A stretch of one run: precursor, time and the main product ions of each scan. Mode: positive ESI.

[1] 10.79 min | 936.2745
       质荷比       相对强度
    73.018         75
    91.030         49
   223.049        163
   225.024         59
   237.065        651
   238.068         62
   281.040        126
   284.996        165
   286.004         58
   286.995         79
   297.068         96
   299.049        465
   341.005        161
   355.060       1000
   356.062        413
   357.060        196
   358.059        109
   359.019        285
   360.032         57
   371.094        467
   372.093        133
   373.073         98
   415.037        125
   429.082        458
   430.085        191
   431.078         68
   445.116        182
   446.117         89
   467.099         99
   468.106         59
   491.060         88
   492.070         51
   503.104        103
   933.187         65
   934.187         75
   936.276        137

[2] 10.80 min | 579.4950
       质荷比       相对强度
   312.283         10
   327.220          8
   576.542         50
   577.369         11
   577.548         14
   579.496       1000

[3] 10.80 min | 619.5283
       质荷比       相对强度
   125.968         14
   247.908         12
   248.964         11
   269.926         12
   283.260         16
   287.934         16
   292.917          9
   329.942         15
   331.940         26
   333.942         21
   336.942         11
   342.309         15
   351.950         12
   353.963         10
   393.963         38
   395.959         16
   411.987          9
   413.972         28
   415.971         32
   435.973         10
   455.989         24
   456.987         16
   457.976         25
   475.990         22
   477.986         68
   496.005         12
   521.022          8
   540.004        203
   558.018         46
   616.575         13
   617.430         13
   617.471          8
   617.547          8
   617.581         14
   619.527       1000

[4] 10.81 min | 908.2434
       质荷比       相对强度
   147.043         31
   149.023         30
   164.900         51
   167.036         36
   223.047        255
   224.050         51
   225.029         87
   266.984         72
   281.039        132
   282.039         43
   284.998        141
   297.072        134
   299.050        422
   300.049         98
   301.052         55
   341.010        105
   342.016         52
   355.062       1000
   356.062        329
   357.060        204
   359.020        335
   360.019         74
   371.093        398
   372.094        132
   373.093         84
   374.079         54
   416.034         39
   429.085        293
   430.083        103
   431.082         63
   445.115        118
   446.113         63
   447.112         40
   503.102         28
   628.236         40
   837.486         31

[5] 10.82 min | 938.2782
       质荷比       相对强度
   149.023         57
   167.035        104
   223.049        216
   225.025        135
   237.064        723
   238.065        184
   239.062         55
   267.984         49
   281.039         89
   282.044         76
   284.998        117
   297.069        118
   299.051        421
   300.053         71
   311.088         52
   341.007        106
   355.061       1000
   356.061        345
   357.059        151
   359.019        324
   360.028        135
   361.022         50
   362.020         70
   371.095        401
   372.093        136
   373.088         86
   374.071         55
   415.029        100
   416.037         66
   429.081        452
   430.084        136
   431.082        150
   445.117        194
   446.121         72
   447.113         94
   504.112         51

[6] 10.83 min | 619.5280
       质荷比       相对强度
   125.967         21
   204.956         20
   227.915         11
   248.967         18
   287.942         19
   290.915         18
   291.924         15
   329.948         11
   331.941         14
   332.926         14
   333.942         22
   341.238         14
   351.953         14
   352.939         16
   353.946         16
   371.970         11
   393.964         66
   395.973         11
   413.967         32
   415.963         38
   455.983         32
   457.980         12
   475.989         75
   477.988         86
   478.978         12
   540.003        247
   541.006         29
   558.017         80
   602.023         12
   613.742         13
   616.584         19
   617.428         23
   617.515         19
   617.574         20
   619.527       1000

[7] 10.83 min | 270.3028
       质荷比       相对强度
   102.101         79
   184.187         88
   186.202        404
   187.205         54
   226.237        203
   227.242         63
   270.302       1000

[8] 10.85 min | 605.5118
       质荷比       相对强度
   149.023          6
   355.057          9
   602.567         13
   603.431         12
   603.557          9
   605.510       1000

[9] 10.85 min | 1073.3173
       质荷比       相对强度
   149.023         60
   167.036         36
   221.068         41
   223.047        146
   225.029         44
   239.080         41
   266.985         43
   281.039        109
   284.998        104
   285.999         34
   297.071         92
   299.050        305
   300.052         79
   301.046         36
   341.008         85
   342.010         38
   355.061       1000
   356.062        379
   357.059        192
   358.058         37
   359.020        302
   360.022        107
   361.021         69
   371.093        556
   372.095        181
   373.088        112
   415.032         60
   429.082        359
   430.083        134
   431.081        104
   432.081         44
   445.114        180
   446.116         67
   447.114         65
   503.105         64
   504.105         30

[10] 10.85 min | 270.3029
       质荷比       相对强度
   102.098         55
   186.203        327
   187.203         30
   226.236        230
   270.302       1000

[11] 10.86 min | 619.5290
       质荷比       相对强度
   267.932         27
   269.925         35
   289.934         51
   292.912         22
   311.937         47
   331.943         81
   333.939         22
   334.927         23
   349.956         22
   351.953         41
   352.935         25
   373.961         28
   393.966         91
   395.962         38
   413.975         83
   415.970         72
   455.980        130
   457.975         61
   475.993        115
   477.988        163
   478.982         34
   496.004         22
   540.004        592
   541.009         73
   558.019        223
   559.023         23
   616.588         51
   617.587         24
   619.526       1000

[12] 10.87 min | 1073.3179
       质荷比       相对强度
    73.015         27
   149.022         28
   167.035         49
   223.048        127
   225.029         49
   239.080         53
   266.985         33
   281.039        124
   285.000        129
   285.998         26
   297.072         83
   299.051        270
   300.053         89
   301.051         39
   341.008         99
   355.062       1000
   356.061        340
   357.060        184
   358.059         40
   359.021        311
   360.020         80
   361.019         55
   371.093        473
   372.095        150
   373.091        118
   415.032         63
   416.031         24
   429.083        364
   430.084        142
   431.082         81
   445.117        162
   446.117         65
   447.115         51
   503.106         51
   504.104         26
   505.105         27

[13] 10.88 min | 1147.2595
       质荷比       相对强度
   433.068         32
   467.097        212
   468.097        108
   469.100         60
   507.091         95
   508.088         46
   509.089         42
   541.119       1000
   542.120        544
   543.119        348
   544.115        101
   545.121         29
   581.114        330
   582.114        174
   583.105        137
   584.117         36
   615.139        335
   616.141        231
   617.138        128
   618.136         87
   619.133         30
   655.136        154
   656.136         67
   657.132         61
   689.158         59
   690.153         53
  1077.271        760
  1078.269        795
  1079.270        620
  1080.276        396
  1081.270        252
  1082.272        101
  1083.268         38
  1099.252         39
  1100.245         34
  1143.200         33

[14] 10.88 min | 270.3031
       质荷比       相对强度
   184.187         31
   186.203        419
   226.238        179
   227.240         29
   268.246         31
   270.304       1000

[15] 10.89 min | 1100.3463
       质荷比       相对强度
   221.069        130
   225.027        108
   239.082        233
   299.048        162
   300.051         82
   313.100         59
   341.007        109
   355.062        450
   356.063        212
   357.056         70
   359.021        165
   360.022         59
   415.032         62
   429.079        103
   430.085         79
   431.083         88
   467.096        362
   468.098        148
   469.096        108
   507.100         60
   541.119       1000
   542.118        452
   543.118        253
   544.117        159
   581.111        211
   582.109         70
   583.116         60
   615.138        337
   616.141        152
   617.138        147
   655.126         67
   656.132         85
   657.128         65
  1096.247        129
  1097.242         99
  1098.230         82

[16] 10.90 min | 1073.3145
       质荷比       相对强度
    73.015         31
   149.023         50
   167.036         47
   221.068         34
   223.047        119
   225.028         58
   239.080         64
   266.987         30
   281.039        100
   284.998        115
   297.071         76
   299.051        327
   300.052         82
   301.050         46
   341.008         99
   355.062       1000
   356.063        338
   357.060        211
   358.058         45
   359.021        337
   360.019         89
   361.019         60
   371.093        490
   372.094        168
   373.088        109
   374.083         29
   415.030         53
   429.083        384
   430.085        159
   431.083         84
   432.081         29
   445.114        195
   446.115         71
   447.115         48
   503.104         61
   504.105         31

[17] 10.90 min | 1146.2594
       质荷比       相对强度
   211.003         43
   359.047         41
   433.072         48
   467.100        292
   468.099         83
   469.096         59
   507.094         98
   508.092         44
   509.081         37
   541.120       1000
   542.119        380
   543.117        381
   544.115         89
   545.120         40
   581.112        299
   582.110        215
   583.111        113
   615.138        365
   616.141        240
   617.140        139
   618.144         53
   655.134        102
   656.134         70
   657.134         59
   689.160         64
   690.162         41
   691.161         50
  1077.268        785
  1078.270        680
  1079.270        647
  1080.272        386
  1081.267        243
  1082.269         63
  1083.266         29
  1099.246         27
  1101.246         29

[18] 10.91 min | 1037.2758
       质荷比       相对强度
    73.016         59
   147.043        109
   149.023        283
   167.035        216
   207.016         58
   221.068        345
   222.069         64
   225.027        341
   239.081        663
   240.080        142
   241.081         76
   281.038        280
   282.040         55
   284.997        173
   295.090        104
   299.050        902
   300.053        157
   301.048        150
   341.008        139
   344.968         72
   355.063       1000
   356.062        414
   357.059        219
   358.062         60
   359.019        456
   360.018        132
   361.018        124
   373.074         77
   415.031        274
   416.031         64
   417.030         65
   429.083        256
   430.081        106
   431.084         66
   503.102         81
   504.102         52

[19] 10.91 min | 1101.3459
       质荷比       相对强度
   149.028         52
   221.068        100
   225.028        136
   239.081        167
   281.039         66
   285.004         49
   299.052        146
   300.053        156
   301.051         69
   355.062        311
   356.062        133
   357.058        129
   359.019        112
   415.026         61
   429.085        143
   431.085         61
   467.095        314
   468.102        112
   469.094         52
   507.094        151
   508.095         78
   541.119       1000
   542.122        484
   543.116        306
   544.120         97
   545.115         62
   581.111        234
   582.111        118
   583.110         61
   615.137        369
   616.142        167
   617.143        145
   655.134        105
  1097.247         52
  1098.249         79
  1099.237         84

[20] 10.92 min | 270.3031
       质荷比       相对强度
   170.169         40
   186.203        250
   187.209         38
   188.209         49
   226.237        194
   227.240         48
   268.244         57
   270.301       1000

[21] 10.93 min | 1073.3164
       质荷比       相对强度
    73.016         35
   149.023         57
   167.035         48
   223.048        134
   225.028         55
   239.079         70
   266.985         30
   281.039         94
   282.040         23
   284.997        119
   286.001         32
   297.071         72
   299.051        296
   300.051         95
   301.049         36
   341.009        100
   342.010         32
   355.061       1000
   356.063        302
   357.059        201
   358.059         39
   359.021        296
   360.020        106
   361.019         61
   371.093        463
   372.094        171
   373.086        106
   415.032         63
   429.083        363
   430.083        150
   431.081        101
   432.082         30
   445.114        173
   446.114         68
   447.113         53
   503.105         58

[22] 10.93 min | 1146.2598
       质荷比       相对强度
   136.979         32
   211.003         42
   359.049         38
   433.072         53
   467.098        232
   468.098         98
   469.099         38
   507.092        132
   508.094         62
   509.092         28
   541.119       1000
   542.119        437
   543.117        381
   544.117        142
   545.116         38
   581.112        304
   582.116        145
   583.109        108
   584.113         29
   615.140        390
   616.142        216
   617.135        152
   618.137         75
   655.133        139
   656.134         60
   657.126         72
   689.157         64
   690.153         34
  1077.270        851
  1078.272        744
  1079.270        584
  1080.270        430
  1081.267        228
  1082.270         75
  1083.264         50
  1099.261         32

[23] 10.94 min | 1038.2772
       质荷比       相对强度
    73.016         70
   147.043         56
   149.023        161
   167.035        152
   207.015         60
   221.068        203
   222.068         63
   225.027        258
   226.028         61
   239.080        442
   240.081        107
   241.079         90
   281.038        204
   282.041         77
   284.996         88
   295.091         99
   299.050        665
   300.051        164
   301.048        111
   341.009        103
   344.971         59
   355.061       1000
   356.062        318
   357.061        224
   359.020        445
   360.021        119
   361.018         73
   415.031        212
   416.032         61
   417.028         66
   418.992         57
   429.085        314
   430.085        111
   431.081         86
   503.108         95
   504.106         62

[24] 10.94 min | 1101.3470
       质荷比       相对强度
   211.004         51
   221.068         51
   225.024         93
   239.082        161
   281.039         50
   299.049        201
   355.060        372
   356.062         96
   357.064         80
   359.020         63
   371.091         58
   415.034         51
   429.085        100
   431.076         50
   467.099        346
   468.100        232
   469.096         79
   507.092         80
   541.119       1000
   542.120        568
   543.118        288
   544.111         92
   581.110        236
   582.116        129
   583.107         99
   615.140        477
   616.141        213
   617.140        153
   619.141         52
   655.132         61
   656.128         96
   689.160         89
   690.162         49
  1097.234         50
  1098.240        122
  1099.248         50

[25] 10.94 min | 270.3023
       质荷比       相对强度
    83.056         62
   186.204        180
   187.206         23
   226.235        228
   227.241         28
   270.302       1000

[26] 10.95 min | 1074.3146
       质荷比       相对强度
   149.022         48
   221.069         29
   223.048        124
   225.027         64
   239.081         50
   266.988         49
   281.039         93
   284.999        106
   285.998         30
   297.073         64
   299.051        289
   300.053         71
   301.051         55
   341.009         95
   342.009         29
   355.062       1000
   356.062        359
   357.060        220
   358.059         52
   359.021        342
   360.019         98
   361.018         57
   371.094        468
   372.093        157
   373.090        102
   374.085         34
   415.029         63
   429.084        365
   430.084        116
   431.082         93
   432.085         31
   445.115        184
   446.117         74
   447.118         47
   503.106         59
   504.102         30

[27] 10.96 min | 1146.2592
       质荷比       相对强度
   211.003         53
   433.073         48
   467.095        283
   468.098         80
   469.096        105
   507.095        103
   508.095         36
   509.093         33
   541.119       1000
   542.120        433
   543.119        248
   544.119        125
   545.109         38
   581.110        289
   582.113        121
   583.108         80
   615.139        341
   616.141        188
   617.139        115
   618.135         45
   655.135        152
   656.132         65
   657.136         61
   689.152         58
   690.168         53
   691.156         32
  1077.169         22
  1077.275        682
  1078.272        651
  1079.272        630
  1080.269        431
  1081.265        231
  1082.264         77
  1099.250         26
  1100.253         28
  1101.258         25

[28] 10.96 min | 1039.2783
       质荷比       相对强度
    73.016        123
    91.028         52
   147.044         62
   149.023        216
   167.037        152
   221.068        117
   222.070         63
   225.027        244
   226.028         62
   239.081        751
   240.081         86
   241.079         88
   266.986        104
   281.039        256
   284.997        132
   296.089         56
   299.051        839
   300.050        205
   301.047        130
   341.008        157
   344.967         53
   355.062       1000
   356.062        350
   357.060        141
   358.063         79
   359.019        576
   360.019        115
   361.026         57
   369.112         83
   415.029        217
   416.027         95
   417.030         72
   418.992         89
   429.082        317
   430.085        131
   503.103        126

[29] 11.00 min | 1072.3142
       质荷比       相对强度
    73.016         60
   149.023         71
   221.067         47
   223.045        159
   225.027         40
   281.038         69
   284.998        115
   297.067         79
   298.074         61
   299.048        231
   300.051        112
   301.052         56
   341.009        121
   342.012         40
   355.061       1000
   356.061        318
   357.063        141
   358.062         58
   359.021        333
   360.021        105
   361.016         50
   371.094        471
   372.094        191
   373.092         84
   374.085         53
   415.031         53
   416.029         53
   429.083        504
   430.084        146
   431.076         68
   432.072         44
   445.116        222
   446.115         83
   447.115         51
   503.102         56
   504.103         44

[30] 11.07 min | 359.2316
       质荷比       相对强度
    90.951         48
   357.201         75
   359.231       1000

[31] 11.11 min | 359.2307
       质荷比       相对强度
    90.948         51
   313.186         54
   357.197        192
   357.249         78
   359.230       1000

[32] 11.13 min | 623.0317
       质荷比       相对强度
   245.917         68
   269.916         55
   289.928         64
   290.913         66
   311.934         70
   331.941        187
   333.937         45
   342.304         78
   349.951         54
   351.950         49
   352.933         65
   367.246         48
   373.960         69
   393.963        235
   395.952         47
   413.971        126
   415.968        113
   455.981        227
   456.988         51
   457.976         71
   475.993        242
   477.985        344
   478.985         46
   494.003         56
   540.004       1000
   541.003        133
   558.016        362
   559.016         47
   559.128         50
   619.525        219
   619.597         76
   620.424         55
   620.527        195
   620.589         51
   621.415         56
   623.030        982

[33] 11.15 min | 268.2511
       质荷比       相对强度
   101.037        328
   135.094        143
   184.185        143
   186.204        657
   187.203        209
   226.237       1000
   266.235        179

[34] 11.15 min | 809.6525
       质荷比       相对强度
   534.251         40
   535.269        170
   536.278         60
   555.222         55
   742.696         55
   806.547         48
   807.551         34
   807.646         44
   809.651       1000

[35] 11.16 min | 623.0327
       质荷比       相对强度
   167.984         38
   289.929         43
   329.951         48
   331.940         49
   351.951         71
   352.938         44
   367.249         44
   373.953         89
   393.963        174
   415.968        101
   455.984        160
   456.984         43
   475.990        158
   476.991         40
   477.980        262
   540.004        798
   540.999         89
   558.012        211
   619.432         40
   619.525        129
   620.532        212
   620.591         39
   621.420         35
   623.033       1000

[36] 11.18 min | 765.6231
       质荷比       相对强度
   402.289         13
   631.468         28
   647.586         10
   704.522         17
   704.613         10
   762.599         11
   762.696         17
   763.498         11
   763.618         26
   765.625       1000

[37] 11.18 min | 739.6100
       质荷比       相对强度
   299.048         14
   301.061         13
   380.308         20
   387.156         13
   655.530         20
   697.630         14
   736.496         24
   736.612         26
   737.501         31
   737.610         25
   739.608       1000

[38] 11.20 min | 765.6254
       质荷比       相对强度
    90.946          9
   101.047          6
   461.341          6
   704.520          8
   705.536         14
   762.617         11
   762.684         10
   763.599          9
   763.696          8
   765.625       1000

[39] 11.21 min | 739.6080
       质荷比       相对强度
   221.064         32
   328.929         33
   380.309         97
   736.622         79
   737.522         84
   737.607         81
   739.605       1000

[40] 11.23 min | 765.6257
       质荷比       相对强度
   194.987          8
   355.064          8
   402.293         17
   485.404          8
   517.496          7
   632.469         12
   704.511          7
   762.694         10
   763.585         10
   763.636         10
   765.624       1000

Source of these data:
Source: Cyanobacteria
Mass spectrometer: maXis
Sample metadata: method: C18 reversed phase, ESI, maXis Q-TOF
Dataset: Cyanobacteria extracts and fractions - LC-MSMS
